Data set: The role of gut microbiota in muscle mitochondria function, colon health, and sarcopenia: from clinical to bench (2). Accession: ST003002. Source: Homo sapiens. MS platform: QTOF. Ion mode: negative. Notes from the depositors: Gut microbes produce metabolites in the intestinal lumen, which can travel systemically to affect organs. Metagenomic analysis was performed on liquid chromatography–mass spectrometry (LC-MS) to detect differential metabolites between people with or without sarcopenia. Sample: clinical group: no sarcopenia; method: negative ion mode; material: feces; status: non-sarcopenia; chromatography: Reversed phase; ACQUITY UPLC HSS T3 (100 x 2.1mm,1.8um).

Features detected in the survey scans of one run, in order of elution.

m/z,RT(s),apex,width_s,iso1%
109.030,187,4.0e2,4,-
983.989,187,2.6e2,4,-
144.045,188,3.9e2,2,-
291.989,188,3.4e2,3,-
145.862,188,3.4e2,14,-
269.914,189,2.8e2,5,-
514.892,189,2.6e2,9,-
111.082,189,8.6e2,3,-
222.831,189,5.8e2,32,-
239.093,189,5.7e2,4,-
363.941,189,3.3e2,6,-
411.107,190,9.4e2,3,-
438.126,190,8.7e2,2,-
170.884,190,4.6e2,38,-
184.882,190,3.4e2,13,-
135.046,190,3.1e2,2,-
375.130,190,7.9e2,3,-
255.088,190,7.3e2,3,-
227.129,190,7.0e2,2,-
413.105,190,3.6e2,2,-
1036.992,190,3.0e2,3,-
283.082,191,7.5e2,3,-
166.865,191,3.4e2,7,-
311.116,191,7.1e2,3,-
220.061,192,1.1e3,3,-
220.846,192,4.0e2,13,-
718.299,192,1.3e3,3,42
331.118,192,8.5e2,2,-
361.129,192,3.3e2,3,-
394.114,193,6.1e2,2,-
367.095,193,5.1e2,3,-
172.098,193,4.1e2,2,-
287.103,193,5.3e2,4,-
347.122,193,4.4e2,4,-
401.240,193,4.1e2,2,-
196.062,193,3.6e2,2,-
291.988,194,3.1e2,7,-
193.815,194,2.9e2,12,-
363.144,194,1.4e3,3,-
171.045,194,5.1e2,2,-
281.247,194,3.1e2,4,-
185.081,194,3.1e2,3,-
214.880,194,2.5e2,5,-
231.069,195,1.2e3,3,-
450.006,195,8.3e2,2,-
405.119,195,6.5e2,2,-
301.165,195,5.7e2,5,-
370.147,195,4.3e2,2,-
955.968,195,3.1e2,14,-
591.258,195,8.7e2,3,-
281.104,195,7.0e2,6,-
309.124,195,4.5e2,2,-
556.286,196,9.4e2,2,-
299.056,196,4.8e2,3,-
203.092,197,1.1e3,3,-
243.081,197,7.5e2,2,-
439.148,197,5.1e2,3,-
357.213,197,4.4e2,3,-
544.029,197,1.5e3,3,-
763.388,197,1.5e3,2,-
479.158,197,1.1e3,3,-
337.201,197,9.2e2,3,-
137.061,197,8.5e2,4,-
215.093,197,8.0e2,4,-
506.055,197,7.0e2,3,-
463.194,197,6.5e2,2,-
135.046,197,6.1e2,3,-
508.055,197,4.8e2,2,-
546.027,197,4.7e2,2,-
507.061,197,3.8e2,2,-
330.203,198,6.5e2,3,-
983.990,198,3.1e2,18,-
97.960,199,3.1e2,5,-
241.108,199,4.2e2,6,-
514.891,199,2.8e2,4,-
145.862,200,3.4e2,5,-
203.886,200,2.9e2,5,-
137.025,200,3.4e2,3,-
185.082,200,3.2e2,6,-
115.077,201,8.7e2,3,-
307.085,201,8.4e2,3,-
222.077,201,4.7e2,3,-
279.087,201,8.2e2,3,-
220.846,201,4.4e2,20,-
256.822,201,4.0e2,8,-
270.989,201,3.6e2,2,-
295.083,201,3.2e2,4,-
317.139,202,1.2e3,4,-
139.040,202,1.2e3,3,-
93.035,202,1.0e3,3,-
152.036,202,7.2e2,2,-
391.137,202,7.0e2,3,-
315.876,202,6.9e2,2,-
380.135,202,6.9e2,3,-
151.040,202,6.2e2,2,-
277.155,202,5.8e2,4,-
106.043,202,5.3e2,3,-
297.097,202,5.1e2,2,-
402.064,202,4.8e2,4,-
233.044,202,4.5e2,2,-
